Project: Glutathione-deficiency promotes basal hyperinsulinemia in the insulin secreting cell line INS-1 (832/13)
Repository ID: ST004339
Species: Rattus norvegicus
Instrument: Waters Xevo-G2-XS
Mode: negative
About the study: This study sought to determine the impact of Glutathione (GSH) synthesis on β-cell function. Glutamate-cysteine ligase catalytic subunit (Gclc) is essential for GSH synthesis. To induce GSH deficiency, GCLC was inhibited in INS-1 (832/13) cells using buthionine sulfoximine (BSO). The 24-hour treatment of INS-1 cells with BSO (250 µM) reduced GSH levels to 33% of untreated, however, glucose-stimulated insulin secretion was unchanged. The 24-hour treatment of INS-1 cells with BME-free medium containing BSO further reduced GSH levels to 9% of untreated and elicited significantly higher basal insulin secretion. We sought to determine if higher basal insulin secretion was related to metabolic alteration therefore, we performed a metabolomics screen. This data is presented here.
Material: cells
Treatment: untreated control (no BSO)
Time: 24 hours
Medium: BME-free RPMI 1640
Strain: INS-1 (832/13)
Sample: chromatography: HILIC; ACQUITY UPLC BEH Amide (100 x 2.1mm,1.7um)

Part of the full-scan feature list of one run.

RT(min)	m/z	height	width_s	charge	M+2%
1.44	124.970	6.4e3	51	-	-
1.47	475.319	2.9e4	6	1	8
1.47	354.051	6.6e3	14	-	-
1.48	473.302	5.6e3	9	1	-
1.52	136.006	4.8e4	7	-	-
1.52	163.018	3.1e4	8	1	-
1.52	165.065	6.9e3	6	-	-
1.55	775.540	9.4e3	15	-	-
1.55	799.553	7.3e3	3	-	-
1.55	823.556	5.7e3	3	-	-
1.55	236.123	8.8e3	5	-	-
1.57	165.056	2.2e4	3	-	-
1.58	157.086	1.8e4	15	-	-
1.59	232.922	8.6e4	2	-	-
1.59	282.251	6.7e3	14	-	-
1.60	356.047	6.4e4	7	1	10
1.60	332.057	2.9e4	6	1	38
1.60	552.319	7.4e3	6	-	-
1.60	343.089	7.2e3	6	-	-
1.60	747.516	4.6e4	7	-	-
1.60	292.060	1.4e4	27	-	-
1.61	107.035	7.6e3	7	-	-
1.61	593.167	5.6e3	5	-	-
1.61	342.087	4.9e4	6	-	-
1.61	434.024	3.4e4	6	1	16
1.61	333.207	2.4e4	5	1	-
1.61	378.083	8.4e3	6	-	-
1.62	398.095	2.3e4	7	1	11
1.62	248.970	1.6e4	5	-	-
1.62	181.024	6.3e3	104	-	-
1.62	264.157	5.6e3	9	-	-
1.62	187.132	5.6e3	11	-	-
1.62	555.272	3.9e4	50	-	-
1.63	363.250	7.6e3	12	-	-
1.63	341.269	2.6e4	8	1	-
1.63	297.152	1.3e4	58	-	-
1.63	337.234	1.0e4	62	-	-
1.64	256.958	3.7e4	12	-	-
1.64	254.905	1.9e4	13	1	-
1.64	292.890	1.2e4	11	1	16
1.64	314.926	1.2e4	11	1	31
1.64	234.923	1.1e4	8	-	-
1.64	769.561	6.0e3	5	-	-
1.64	214.913	2.2e4	14	1	12
1.64	233.923	1.4e4	14	-	-
1.66	282.251	7.0e3	8	-	-
1.66	278.937	6.5e3	11	-	-
1.66	723.506	7.5e3	12	-	-
1.66	211.096	6.6e3	9	-	-
1.66	257.960	6.1e3	58	-	-
1.66	335.164	5.6e3	20	-	-
1.69	248.973	1.8e4	8	-	-
1.69	531.271	1.9e4	38	1	-
1.71	212.338	7.7e3	71	-	-
1.71	231.976	6.4e3	15	-	-
1.73	533.286	1.1e4	42	1	-
1.74	247.119	3.2e4	27	-	-
1.74	301.107	2.3e4	26	-	-
1.74	207.123	2.2e4	28	-	-
1.74	824.549	5.6e3	18	-	-
1.75	219.123	7.9e3	30	-	-
1.76	121.028	6.6e4	25	-	-
1.76	122.071	2.1e4	27	-	-
1.76	159.102	5.9e3	14	-	-
1.77	217.109	1.1e4	31	-	-
1.77	303.104	7.9e3	27	1	-
1.79	203.030	1.2e4	25	-	-
1.82	511.300	1.7e4	31	-	-
1.84	499.291	1.1e4	20	-	-
1.85	284.270	1.1e4	3	-	-
1.86	231.979	8.3e3	3	-	-
1.87	260.069	6.7e3	7	-	-
1.88	778.556	7.4e3	3	-	-
1.88	236.989	5.8e3	2	-	-
1.88	498.288	4.0e4	20	-	-
1.88	248.973	1.8e4	29	-	-
1.88	202.018	9.7e3	34	-	-
1.88	234.923	6.6e3	11	-	-
1.91	507.272	4.1e4	23	1	-
1.91	556.275	1.0e4	52	-	-
1.91	505.256	7.8e3	25	1	-
1.91	260.073	6.7e3	2	-	-
1.92	242.174	1.8e4	8	1	-
1.92	723.507	6.0e3	5	-	-
1.95	483.271	5.6e4	20	1	5
1.95	212.223	3.1e4	106	-	-
1.95	256.958	2.7e4	3	-	-
1.95	265.146	7.2e3	15	-	-
1.95	723.500	6.1e3	2	-	-
1.97	236.989	7.4e3	2	-	-
1.97	234.920	6.6e3	6	-	-
2.00	482.259	9.7e3	20	-	-
2.01	481.255	4.2e4	18	-	-
2.02	236.993	7.0e3	5	-	-
2.03	391.285	3.1e4	14	1	-
2.05	849.576	6.9e3	3	-	-
2.05	799.555	6.5e3	3	-	-
2.07	165.073	1.4e4	8	-	-
2.07	137.083	6.7e3	10	-	-
2.08	231.976	9.6e3	34	-	-
2.09	256.237	1.3e4	10	-	-
2.09	235.074	1.0e4	5	-	-
2.09	137.986	1.2e4	10	-	-
2.09	173.117	6.4e3	14	-	-
2.10	266.107	9.2e3	12	-	-
2.10	231.979	9.8e3	3	-	-
2.11	234.920	7.3e3	3	-	-
2.12	256.958	2.8e4	3	-	-
2.12	276.065	2.3e4	8	1	-
2.13	256.962	2.8e4	13	-	-
2.13	158.060	9.4e3	42	-	-
2.15	242.174	2.9e4	4	1	-
2.15	236.989	8.5e3	10	-	-
2.15	221.031	7.0e3	19	-	-
2.15	234.920	6.6e3	6	-	-
2.15	256.958	2.5e4	3	-	-
2.15	204.049	5.6e3	8	-	-
2.16	227.090	8.4e3	8	-	-
2.16	227.093	8.2e3	5	-	-
2.16	847.596	6.0e3	6	-	-
2.18	217.004	7.1e3	3	-	-
2.19	904.606	1.0e4	4	1	-
2.19	902.589	8.7e3	7	1	-
2.19	906.623	9.9e3	5	1	-
2.19	918.619	8.3e3	4	1	-
2.20	876.578	2.9e4	3	1	-
2.20	800.555	1.4e4	5	1	-
2.20	920.636	9.4e3	5	1	-
2.20	260.069	8.5e3	40	-	-
2.20	810.569	6.4e3	3	1	-
2.20	772.529	7.1e4	3	1	-
2.20	890.592	4.1e4	3	1	-
2.20	878.592	4.0e4	4	1	-
2.20	928.606	1.0e4	5	1	-
2.20	930.622	8.2e3	5	1	-
2.20	200.128	6.9e3	10	-	-
2.20	265.146	6.7e3	4	-	-
2.20	888.577	6.6e3	4	1	-
2.20	874.561	6.2e3	2	-	-
2.20	834.601	5.8e3	5	-	-
2.21	892.607	6.3e4	3	1	-
2.21	894.620	3.9e4	4	1	-
2.21	880.608	3.0e4	5	1	-
2.21	281.250	1.5e4	4	-	-
2.21	815.549	7.5e3	3	-	-
2.21	833.592	6.5e3	6	-	-
2.21	897.623	5.6e3	7	-	-
2.22	774.541	7.5e4	4	1	-
2.22	806.576	2.9e4	8	1	58
2.22	822.591	1.1e4	4	-	-
2.22	313.238	9.4e3	11	1	-
2.22	862.561	8.6e3	4	1	-
2.22	849.570	7.3e3	3	-	-
2.22	926.601	6.3e3	9	1	-
2.22	187.097	5.7e3	3	-	-
2.22	850.562	7.0e4	3	1	-
2.22	552.272	1.0e4	14	1	-
2.22	265.149	7.0e3	3	-	-
2.23	750.536	8.1e4	4	1	-
2.23	719.467	1.3e4	4	-	-
2.23	848.553	8.7e3	7	-	-
2.23	779.551	8.6e3	9	-	-
2.23	922.585	7.9e3	3	1	-
2.23	857.606	7.3e3	5	-	-
2.24	721.481	5.2e4	4	-	-
2.24	838.560	4.2e4	3	1	-
2.24	780.555	4.1e4	3	1	-
2.24	824.552	2.7e4	3	1	-
2.24	695.466	2.7e4	4	1	-
2.24	720.492	1.9e4	3	-	-
2.24	248.973	1.8e4	3	-	-
2.24	766.818	1.1e4	4	-	-
2.24	823.563	9.8e3	4	-	-
2.24	836.545	7.7e3	4	1	-
2.25	528.272	2.6e4	13	1	-
2.25	752.540	1.7e4	4	1	-
2.25	147.065	1.6e4	16	-	-
2.25	872.623	9.8e3	3	1	-
2.25	221.028	7.2e3	4	-	-
2.25	858.620	7.1e3	5	-	-
2.26	725.513	3.4e4	4	-	-
2.26	812.544	2.0e4	4	1	-
2.26	784.585	1.9e4	3	1	-
2.26	783.577	5.7e3	4	-	-
2.26	786.511	2.2e4	3	1	-
2.26	754.539	1.9e4	4	-	-
2.26	798.531	1.1e4	3	-	-
2.26	693.449	6.5e3	7	1	-
2.27	814.559	3.7e4	4	1	-
2.27	726.516	2.7e4	5	1	-
2.27	756.554	3.8e4	4	1	-
2.27	697.481	3.6e4	4	1	-
2.27	800.548	2.4e4	4	-	-
2.27	834.535	6.2e3	2	1	-
2.27	898.580	5.6e3	5	1	-
2.28	281.247	1.7e4	15	-	-
2.28	821.573	1.6e4	5	1	-
2.28	801.563	1.3e4	3	-	-
2.28	480.309	7.5e3	9	-	-
2.28	781.501	7.4e3	4	-	-
2.29	699.497	6.2e4	5	-	-
2.29	760.497	3.5e4	3	1	-
2.29	345.085	7.1e3	14	-	-
2.29	744.832	6.0e3	2	-	-
2.29	758.569	3.5e4	4	-	-
2.29	728.524	3.4e4	4	1	-
2.29	732.494	1.0e4	5	1	-
2.29	753.468	8.7e3	4	-	-
2.29	900.593	7.0e3	4	-	-
2.29	685.474	7.0e3	3	-	-
2.29	818.879	5.6e3	2	-	-
2.30	714.508	6.2e4	6	1	-
2.30	700.498	4.7e4	5	1	-
2.30	736.493	4.4e4	3	1	-
2.30	673.479	3.1e4	5	1	-
2.30	755.483	1.1e4	4	-	-
2.30	773.551	1.1e4	3	-	-
2.30	669.448	1.0e4	4	1	-
2.30	872.566	9.4e3	2	1	-
2.30	419.256	7.7e3	5	1	-
2.30	730.538	7.0e4	4	1	-
2.30	790.841	1.3e4	3	-	-
2.30	716.796	1.1e4	3	-	-
2.30	704.462	1.1e4	3	1	-
2.30	659.465	6.5e3	3	-	-
2.30	687.484	5.6e3	3	-	-
2.31	671.466	6.6e4	4	1	-
2.31	727.452	1.3e4	4	-	-
2.31	773.539	1.2e4	3	-	-
2.31	734.484	6.0e3	4	-	-
2.31	645.449	3.0e4	4	1	10
2.31	265.049	1.8e4	14	-	-
2.31	713.439	8.6e3	3	-	-
2.31	667.434	7.8e3	5	1	-
2.32	702.506	2.3e4	4	1	-
2.32	688.492	4.9e4	3	1	-
2.32	341.269	1.4e4	3	1	-
2.32	643.432	1.0e4	5	1	-
2.32	221.028	7.4e3	2	-	-
2.33	262.084	2.4e4	5	1	-
2.33	235.074	2.2e4	7	-	-
2.33	872.556	6.1e3	3	-	-
2.34	704.517	7.5e3	2	-	-
2.34	234.923	7.0e3	8	-	-
2.34	690.504	3.5e4	3	1	9
2.34	248.973	1.8e4	4	-	-
2.34	712.492	1.1e4	7	-	-
2.36	178.982	1.3e4	50	-	-
2.36	686.475	8.3e3	6	-	-
2.36	722.504	1.5e4	5	-	-
2.36	736.512	1.5e4	2	-	-
2.37	662.477	1.0e4	3	-	-
2.37	173.957	7.6e3	41	-	-
2.37	155.946	7.5e3	35	-	-
2.37	174.954	6.8e3	42	-	-
2.38	126.001	3.9e4	7	-	-
2.38	251.994	6.7e3	5	-	-
2.38	232.925	7.5e4	38	-	-
2.38	169.990	1.3e4	7	-	-
2.38	197.994	6.2e3	47	-	-
2.39	191.973	7.4e3	6	-	-
2.40	336.908	5.5e3	6	-	-
2.40	196.992	5.2e4	45	-	-
2.40	256.958	3.4e4	17	-	-
2.40	221.031	8.0e3	15	-	-
2.41	176.980	6.2e3	46	-	-
2.41	194.938	5.9e3	16	-	-
2.41	76.969	3.2e4	44	-	-
2.41	119.015	2.6e4	45	-	-
2.41	248.970	1.8e4	11	-	-
2.41	141.016	1.5e4	67	-	-
2.41	391.284	1.4e4	6	-	-
2.41	156.944	5.7e3	46	-	-
2.42	254.908	1.5e4	6	-	-
2.42	234.923	8.5e3	8	-	-
2.42	258.922	7.0e3	8	-	-
2.43	713.559	9.7e3	15	-	-
2.43	278.941	6.4e3	4	-	-
2.43	700.493	6.3e3	8	-	-
2.44	787.597	5.9e3	9	-	-
2.45	201.024	2.4e4	46	-	-
2.45	236.989	1.1e4	7	-	-
2.46	237.090	5.6e3	3	-	-
2.47	642.486	8.6e3	12	1	-
2.48	747.564	1.4e4	10	-	-
2.48	759.566	2.0e4	12	1	-
2.48	761.581	1.8e4	10	-	-
2.48	616.469	1.2e4	10	1	13
2.49	934.583	6.4e3	8	-	-
2.49	615.458	6.3e3	9	-	-
2.50	134.314	3.0e4	6	-	-
2.50	209.044	1.9e4	6	-	-
2.50	834.597	6.0e3	7	-	-
2.50	92.024	5.6e3	7	-	-
2.51	614.454	1.6e4	9	-	-
2.51	156.027	9.2e3	5	-	-
2.51	566.379	5.7e3	9	1	-
2.52	107.035	3.1e4	7	1	-
2.52	746.550	6.8e3	5	-	-
2.52	243.061	1.2e4	6	-	-
2.52	217.001	8.5e3	10	-	-
2.52	187.008	5.7e3	21	-	-
2.53	248.970	1.8e4	3	-	-
2.53	252.091	3.7e4	6	-	-
2.53	492.344	3.3e4	10	1	7
2.53	251.088	1.7e4	6	-	-
2.53	908.567	1.1e4	14	-	-
2.53	256.233	6.8e3	4	-	-
2.54	910.581	1.4e4	15	-	-
2.54	288.101	1.2e4	4	-	-
2.55	234.920	6.7e3	4	-	-
2.56	884.565	1.4e4	9	-	-
2.56	234.923	6.6e3	4	-	-
2.56	950.578	1.3e4	15	1	-
2.56	478.328	7.4e3	9	1	-
2.57	538.350	7.8e3	5	1	-
2.57	139.063	1.9e4	3	-	-
2.57	287.063	7.4e3	6	-	-
2.57	580.360	6.5e3	4	1	-
2.57	582.375	6.3e3	5	1	-
2.58	287.066	7.4e3	4	-	-
2.58	279.036	6.9e3	4	-	-
2.58	112.050	6.6e3	2	-	-
2.58	952.593	1.2e4	15	1	-
2.59	509.286	1.1e4	2	-	-
2.60	685.529	4.3e4	12	1	-
2.60	687.543	4.1e4	12	1	-
2.60	268.799	1.0e4	3	-	-
2.60	929.597	9.4e3	15	-	-
2.60	266.802	5.8e3	3	-	-
2.60	737.532	3.3e4	4	1	27
2.60	735.521	2.6e4	4	1	-
2.60	738.529	1.3e4	4	1	37
2.60	248.079	8.5e3	3	2	-
2.60	490.328	7.5e3	10	1	-
2.60	522.271	7.3e3	7	1	-
2.60	270.797	5.9e3	3	-	-
2.60	276.062	5.9e3	3	-	-
2.61	926.576	2.1e4	14	1	-
2.61	465.317	1.7e4	11	-	-
2.61	766.528	1.6e4	9	1	37
2.61	659.512	1.2e4	9	1	-
2.61	792.539	8.9e3	4	1	-
2.61	542.330	6.3e3	5	1	-
2.61	928.593	2.0e4	14	-	-
2.61	794.549	1.6e4	9	1	38
2.61	925.567	8.5e3	16	-	-
2.61	820.563	8.2e3	8	1	51
2.61	516.305	7.0e3	7	-	-
2.61	816.535	5.8e3	10	1	-
2.62	248.973	1.9e4	18	-	-
2.62	134.893	1.4e4	31	-	-
2.62	709.506	8.2e3	5	1	44
2.62	140.047	1.6e4	5	-	-
2.62	192.066	1.2e4	7	1	-
2.62	92.926	1.0e4	49	-	-
2.62	119.043	7.8e3	6	-	-
2.63	514.305	1.9e4	6	1	-
2.63	924.562	1.9e4	14	-	-
2.63	178.840	7.5e3	35	-	-
2.63	137.986	3.6e4	13	-	-
2.63	227.093	1.1e4	5	1	-
2.64	497.166	1.9e4	4	1	17
2.64	450.298	1.1e4	10	1	-
2.64	900.562	1.0e4	15	1	-
2.65	166.017	2.6e4	13	1	-
2.66	313.093	6.3e4	6	-	-
2.66	310.091	4.9e4	6	-	-
2.66	302.066	3.6e4	5	1	28
2.66	309.088	1.2e4	3	-	-
2.66	242.959	8.7e3	4	-	-
2.66	399.101	5.8e3	2	-	-
2.66	409.306	8.7e3	2	1	-
2.67	555.272	4.1e4	2	-	-
2.67	313.238	1.3e4	4	1	-
2.67	416.071	1.2e4	4	1	34
2.67	252.940	1.0e4	32	-	-
2.67	415.071	9.5e3	4	-	-
2.67	630.333	6.8e3	7	1	-
2.67	266.996	6.7e3	3	-	-
2.68	398.104	2.5e4	58	-	-
2.68	908.553	6.3e3	3	-	-
2.69	464.313	7.6e4	11	-	-
2.69	498.288	4.7e4	3	1	-
2.69	608.336	6.7e3	8	1	-
2.70	533.294	1.4e4	2	-	-
2.70	276.065	9.4e3	6	-	-
2.70	211.108	5.6e3	4	-	-
2.71	586.353	7.8e3	8	1	-
2.71	584.346	1.7e4	7	1	-
2.71	511.300	1.7e4	3	1	-
2.71	606.326	1.6e4	7	1	-
2.71	534.354	1.5e4	8	1	-
2.72	462.297	5.3e4	7	1	-
2.72	602.301	4.4e4	6	1	-
2.72	604.310	3.1e4	6	1	-
2.72	383.289	7.7e3	2	-	-
2.72	552.308	4.2e4	8	1	-
2.72	266.107	6.0e3	4	-	-
2.73	348.065	6.2e3	16	-	-
